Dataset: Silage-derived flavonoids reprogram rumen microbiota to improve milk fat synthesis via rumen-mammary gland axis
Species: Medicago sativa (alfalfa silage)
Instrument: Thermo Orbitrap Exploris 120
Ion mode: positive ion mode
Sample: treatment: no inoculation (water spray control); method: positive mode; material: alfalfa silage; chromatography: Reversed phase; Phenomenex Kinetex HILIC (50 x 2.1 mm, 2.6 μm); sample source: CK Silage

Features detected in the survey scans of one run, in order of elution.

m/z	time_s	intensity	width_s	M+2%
283.1265	161	1.7e6	5	-
166.0335	161	1.5e6	11	-
211.0961	161	1.4e6	4	-
308.2220	161	1.4e6	4	-
87.0915	161	1.3e6	7	-
103.0864	161	1.3e6	6	-
547.3326	162	8.1e6	3	-
505.1802	162	2.5e6	6	-
439.2918	162	1.6e6	6	-
193.1222	162	1.4e6	6	-
670.3285	162	1.3e6	3	-
539.1894	162	1.2e6	6	-
285.1603	162	3.3e6	3	-
524.1397	162	1.6e6	4	-
251.1254	162	1.5e6	3	-
336.1918	162	1.5e6	3	-
289.1183	162	1.3e6	5	-
254.1363	162	1.3e6	4	-
279.1203	162	8.7e6	3	-
257.1381	162	3.8e6	4	-
252.1454	163	4.7e6	4	-
341.1383	163	3.0e6	4	23
330.1733	163	2.8e6	3	-
189.1273	163	8.8e6	3	-
207.1378	163	4.4e6	4	-
269.0583	163	3.0e6	4	-
147.5597	163	2.1e6	4	-
510.1793	163	2.0e6	4	-
317.2070	163	1.4e6	4	-
259.1515	163	1.4e6	5	-
491.2025	163	1.3e6	3	-
616.2239	163	1.3e6	3	-
629.3148	164	7.1e6	3	13
237.1345	164	7.1e6	3	-
212.0682	164	4.2e6	5	-
591.3590	164	3.7e6	3	-
344.2544	164	2.1e6	6	-
425.1571	164	1.8e6	3	-
218.0762	164	1.7e6	4	-
327.0639	164	1.4e6	8	-
214.1073	164	9.5e6	8	14
270.0737	164	7.4e6	8	6
485.2110	164	4.9e6	5	-
313.1623	164	2.5e6	11	-
285.1232	164	2.2e6	3	-
282.1562	164	1.9e6	3	-
293.0995	164	4.0e6	3	-
459.2059	164	2.0e6	4	-
233.1284	164	1.3e6	4	-
291.0839	165	3.7e6	5	-
325.1392	165	2.3e6	3	-
336.1553	165	2.1e6	3	-
345.1443	165	1.8e6	5	-
271.1175	165	1.6e6	3	-
415.2342	165	1.4e6	3	-
360.1553	165	1.3e6	5	-
541.1534	165	1.2e6	4	-
652.4119	165	8.8e6	3	7
657.3673	165	6.2e6	3	-
277.1182	165	5.8e6	5	-
673.3412	165	3.3e6	3	-
561.1946	165	2.8e6	3	-
444.1776	165	2.7e6	4	-
553.1890	165	1.6e6	4	-
447.1628	165	1.6e6	3	-
337.7003	165	1.6e6	3	-
299.1002	165	1.5e6	5	-
329.1870	165	1.5e6	3	-
409.1611	165	1.5e6	12	-
635.3852	165	1.4e6	3	-
326.7092	165	1.4e6	3	-
289.1548	165	1.4e6	3	-
470.1450	165	1.2e6	3	-
227.1641	165	5.6e6	14	-
318.1956	165	3.1e6	3	-
401.1595	165	3.0e6	3	-
300.1804	165	1.3e6	3	-
480.1691	166	6.0e6	5	-
305.1360	166	2.5e6	3	-
241.1433	166	1.5e6	5	-
262.0161	166	3.7e6	4	-
498.2709	166	3.3e6	4	-
192.9946	166	2.8e6	4	-
701.3935	166	2.4e6	3	-
717.3672	166	1.4e6	3	-
241.0682	166	1.3e6	7	-
696.4382	167	3.8e6	3	-
123.5254	167	3.7e6	5	-
186.0435	167	3.4e6	4	-
340.2092	167	2.8e6	3	-
371.0803	167	1.8e6	4	-
359.7134	167	1.6e6	3	-
261.0371	167	1.2e6	6	-
265.1421	167	9.4e6	4	-
303.1339	167	3.5e6	3	-
494.1488	167	2.1e6	4	-
271.1520	167	2.1e6	4	-
275.1027	167	2.1e6	5	-
348.7225	167	1.7e6	3	-
248.1644	167	1.6e6	3	-
132.5307	167	1.5e6	5	-
263.0890	167	8.2e6	4	17
313.1542	167	8.0e6	3	-
307.1153	167	7.1e6	3	-
682.2805	167	3.5e6	3	-
285.1330	167	3.1e6	3	-
241.1063	167	2.4e6	4	-
395.0951	167	2.4e6	5	-
246.0438	167	2.1e6	5	-
463.1238	167	2.0e6	3	-
195.1017	167	1.8e6	4	-
144.0387	167	1.7e6	6	-
340.1875	167	1.7e6	4	-
703.2591	167	1.4e6	4	-
301.0707	167	1.3e6	3	-
334.1871	167	1.3e6	6	-
663.1904	167	1.3e6	9	-
314.1962	168	5.1e6	3	-
238.1073	168	4.9e6	4	-
85.0759	168	3.8e6	4	-
581.1507	168	2.8e6	3	-
403.1362	168	2.6e6	3	-
260.0893	168	2.4e6	5	-
362.2221	168	2.2e6	3	-
740.4643	168	2.1e6	3	-
184.0967	168	1.7e6	4	-
381.7266	168	1.6e6	3	-
211.0965	168	1.5e6	3	-
370.7356	168	1.4e6	3	-
745.4193	168	1.3e6	3	-
87.0915	168	1.3e6	3	-
379.2491	168	1.2e6	3	-
253.1070	168	8.1e6	3	-
308.1527	168	6.9e6	3	-
266.1611	168	4.2e6	3	-
275.0891	168	3.5e6	3	-
179.0702	168	3.0e6	4	-
191.1066	168	2.5e6	5	-
362.1630	168	2.2e6	5	-
169.1222	168	1.8e6	4	-
187.1327	168	1.7e6	4	-
587.1379	168	1.6e6	3	-
540.1897	168	1.6e6	4	-
127.1116	168	1.3e6	4	-
335.1603	169	1.6e6	4	-
237.1097	169	1.6e6	3	-
267.1568	169	3.7e6	3	-
230.1022	169	2.0e6	5	-
250.1298	169	1.8e6	4	-
332.2221	169	1.7e6	6	-
295.1438	169	1.6e6	9	-
384.2357	169	1.6e6	3	-
403.7399	169	1.3e6	2	-
230.0788	169	8.2e6	4	-
318.1813	169	5.1e6	4	-
376.1983	169	4.0e6	4	-
120.0806	169	2.3e6	5	-
454.1862	169	1.8e6	3	-
257.0996	170	4.6e6	3	-
194.0812	170	2.1e6	3	-
436.2118	170	1.8e6	4	-
352.1654	170	1.3e6	4	-
358.2704	170	1.2e6	7	-
183.0652	170	2.0e6	3	-
299.0689	170	1.6e6	4	-
510.1794	170	1.6e6	4	-
239.0890	171	5.6e6	7	8
242.1751	171	3.4e6	3	-
287.1471	171	1.6e6	4	-
429.2358	171	1.6e6	3	-
338.1632	171	1.5e6	4	-
484.1604	171	1.4e6	3	-
202.0863	171	1.3e6	6	-
307.1289	171	7.6e6	4	-
158.1175	171	7.6e6	5	-
248.0920	171	3.8e6	5	-
304.0582	171	3.0e6	5	-
793.2556	171	1.6e6	3	-
621.2157	171	1.4e6	3	-
162.5651	171	1.3e6	4	-
225.1098	171	8.5e6	3	40
332.1527	171	5.1e6	3	-
409.1836	171	4.6e6	3	-
404.2283	171	3.8e6	3	-
242.0790	171	3.1e6	5	-
251.1254	171	2.3e6	4	-
279.1439	171	1.9e6	3	-
425.1573	171	1.8e6	3	-
389.1209	171	1.6e6	3	-
167.1067	171	1.6e6	4	-
303.0426	171	1.4e6	3	-
299.1125	171	1.3e6	4	-
487.2153	171	1.2e6	6	-
292.1908	172	7.8e6	6	-
211.1327	172	5.5e6	4	-
227.0916	172	5.1e6	3	-
109.1011	172	4.8e6	3	-
249.0734	172	4.4e6	3	-
321.0946	172	3.0e6	4	-
316.1292	172	2.7e6	4	-
225.0759	172	2.2e6	3	-
193.1222	172	1.9e6	5	-
317.1000	172	1.7e6	3	-
475.1580	172	1.7e6	2	-
275.1390	172	1.7e6	3	-
431.1701	172	1.5e6	3	-
261.1333	172	1.4e6	3	-
229.1433	172	1.3e6	4	-
711.2878	172	1.3e6	10	-
172.1331	172	1.0e7	7	-
226.1413	172	5.9e6	3	-
454.1501	172	3.7e6	4	-
269.1361	172	3.3e6	10	-
471.1260	172	1.3e6	5	-
681.2773	173	8.4e6	4	-
185.0807	173	3.3e6	3	-
393.2041	173	2.6e6	3	-
226.0845	173	2.6e6	3	-
311.1830	173	2.4e6	5	-
409.1109	173	2.4e6	5	-
374.1719	173	1.3e6	5	-
443.1316	173	1.3e6	4	-
591.2055	173	4.5e6	3	-
785.4020	173	3.6e6	4	-
141.0909	173	3.1e6	3	-
263.1254	173	3.1e6	3	-
510.1992	173	2.2e6	3	30
341.1384	174	9.9e6	3	-
401.2019	174	6.5e6	3	-
137.0596	174	6.4e6	5	-
292.0267	174	4.3e6	3	-
311.1281	174	2.9e6	4	-
191.1429	174	2.9e6	4	-
319.1177	174	2.5e6	3	-
365.1708	174	2.2e6	3	-
223.0600	174	1.8e6	3	-
218.1750	174	1.5e6	3	-
276.0544	174	1.4e6	3	-
323.1271	174	1.3e6	4	-
329.1714	174	1.3e6	5	-
801.3969	174	9.1e6	4	15
359.1491	174	7.3e6	4	-
415.1147	174	2.9e6	3	-
595.2159	174	2.2e6	4	-
314.1112	174	2.1e6	3	-
542.2138	174	1.7e6	3	-
334.1680	174	1.6e6	3	-
333.0531	174	1.6e6	5	-
304.1292	174	6.3e6	3	-
360.2028	174	5.2e6	3	-
697.2722	175	5.7e6	4	10
233.9848	175	4.6e6	6	-
193.0494	175	3.7e6	3	-
609.1952	175	2.0e6	4	-
191.1640	175	1.9e6	3	-
246.1159	175	1.8e6	3	-
155.1429	175	1.2e6	3	-
225.1485	175	8.7e6	4	-
313.1986	175	5.4e6	3	-
257.1361	175	2.6e6	4	-
179.1065	175	2.6e6	3	-
348.2746	175	2.4e6	4	-
220.0967	175	2.0e6	8	-
345.1920	175	1.6e6	3	-
481.1863	175	1.5e6	4	-
194.1150	176	5.2e6	6	-
350.1629	176	4.2e6	4	-
355.1177	176	3.6e6	3	-
237.1097	176	2.9e6	3	-
408.1655	176	2.7e6	4	-
223.1328	176	2.2e6	7	-
322.1319	176	2.1e6	5	-
309.1109	176	1.9e6	3	-
270.0760	176	1.7e6	7	-
327.1227	176	5.1e6	4	-
429.0950	176	2.6e6	3	-
273.1673	176	2.5e6	4	-
297.1121	176	2.3e6	3	-
195.1015	176	1.7e6	3	-
975.2038	176	1.5e6	4	-
256.1192	176	1.4e6	3	-
273.1119	176	1.3e6	5	-
401.1575	176	8.2e6	4	-
382.2087	176	4.8e6	4	-
331.1540	176	3.7e6	4	-
167.0701	176	2.9e6	4	-
577.2046	176	2.2e6	4	-
366.1583	176	2.1e6	4	-
343.1175	176	1.9e6	4	-
255.0651	176	1.8e6	8	-
362.1631	176	1.6e6	3	-
380.1741	176	1.6e6	3	-
410.2034	176	1.4e6	5	-
355.2227	177	6.4e6	3	-
308.1162	177	5.4e6	9	-
373.2334	177	4.9e6	3	-
272.0917	177	4.8e6	8	14
625.2261	177	4.5e6	5	-
366.0973	177	3.4e6	2	-
307.0925	177	3.1e6	6	-
241.0683	177	2.9e6	6	-
352.1655	177	2.7e6	3	-
639.2060	177	1.9e6	7	33
439.3169	177	1.4e6	6	-
1005.2143	177	1.4e6	5	-
192.1018	177	5.4e6	4	-
367.1976	177	4.3e6	3	-
273.0869	177	4.3e6	6	-
330.0981	177	3.4e6	9	-
247.1303	177	2.5e6	3	-
272.1429	177	2.0e6	3	-
120.0806	177	1.9e6	5	-
459.2451	177	1.9e6	3	-
159.0439	177	1.4e6	4	-
221.0784	177	1.3e6	5	-
280.1403	177	1.3e6	3	-
245.0920	178	7.0e6	7	-
329.0535	178	5.3e6	7	-
345.1331	178	4.6e6	4	-
248.1315	178	4.0e6	3	-
412.2193	178	2.9e6	3	-
379.1503	178	2.7e6	3	-
276.0632	178	2.3e6	4	-
459.1627	178	2.1e6	3	-
271.0965	178	1.4e6	5	-
415.1354	178	6.8e6	4	-
219.1013	178	5.5e6	3	-
417.1544	178	5.3e6	3	-
241.1045	178	4.7e6	3	-
463.1236	178	4.0e6	3	-
393.1657	178	2.9e6	4	-
199.0964	178	2.7e6	5	-
679.2608	178	1.8e6	7	-
410.1812	178	1.5e6	4	-
348.2028	178	1.3e6	6	-
309.0870	178	3.8e6	5	-
445.1835	178	2.1e6	3	-
440.2280	178	1.7e6	3	-
301.1756	179	3.7e6	4	-
303.1218	179	1.7e6	7	-
397.1258	179	1.7e6	4	-
377.1707	179	4.0e6	3	-
214.1800	179	3.9e6	4	-
323.1579	179	3.0e6	4	-
535.1966	179	1.4e6	4	-
195.1378	180	9.8e6	3	-
231.1589	180	9.2e6	3	-
320.1524	180	7.5e6	3	-
247.1076	180	6.7e6	3	-
287.1255	180	5.6e6	3	-
357.1332	180	4.3e6	4	-
188.0704	180	3.7e6	5	-
399.1545	180	3.0e6	3	-
245.1284	180	2.7e6	3	-
177.1272	180	2.2e6	3	-
550.2428	180	2.1e6	4	-
303.0886	180	1.7e6	3	-
201.1022	180	1.6e6	4	-
174.0547	180	1.4e6	3	-
242.1386	180	1.4e6	4	-
551.2491	180	1.4e6	3	-
219.0762	180	1.4e6	3	-
364.1423	180	1.4e6	4	-
206.0810	180	4.4e6	4	-
433.1130	180	3.5e6	3	-
269.0895	180	2.6e6	4	-
167.1428	180	2.5e6	4	-
625.1404	180	2.4e6	3	-
332.1522	180	1.3e6	4	-
314.1961	180	1.3e6	3	-
79.0416	180	2.8e6	101	-
445.1261	180	2.7e6	3	42
169.1221	180	1.7e6	5	-
181.0859	180	1.6e6	3	-
193.0858	180	1.5e6	10	-
257.0554	180	1.4e6	6	-
227.0913	180	1.4e6	4	-
381.1771	180	1.4e6	2	-
151.1115	180	1.2e6	6	-
223.0938	181	4.2e6	2	-
344.2078	181	3.1e6	3	-
201.1119	181	2.9e6	3	-
182.0268	181	2.4e6	3	-
188.2007	181	1.8e6	4	-
522.2911	181	1.8e6	3	-
177.0544	181	1.7e6	8	-
435.1648	181	1.6e6	7	-
305.1130	181	1.3e6	4	-
348.1474	181	5.8e6	3	-
173.1323	181	5.3e6	6	-
396.2242	181	4.9e6	3	-
311.1617	181	2.7e6	7	-
133.1010	181	2.3e6	7	-
348.2168	181	2.3e6	5	-
305.1494	181	2.2e6	3	-
111.1167	181	2.1e6	3	-
365.1819	181	2.1e6	5	-
322.1681	182	4.5e6	3	-
659.3554	182	3.9e6	4	-
200.2007	182	3.8e6	4	-
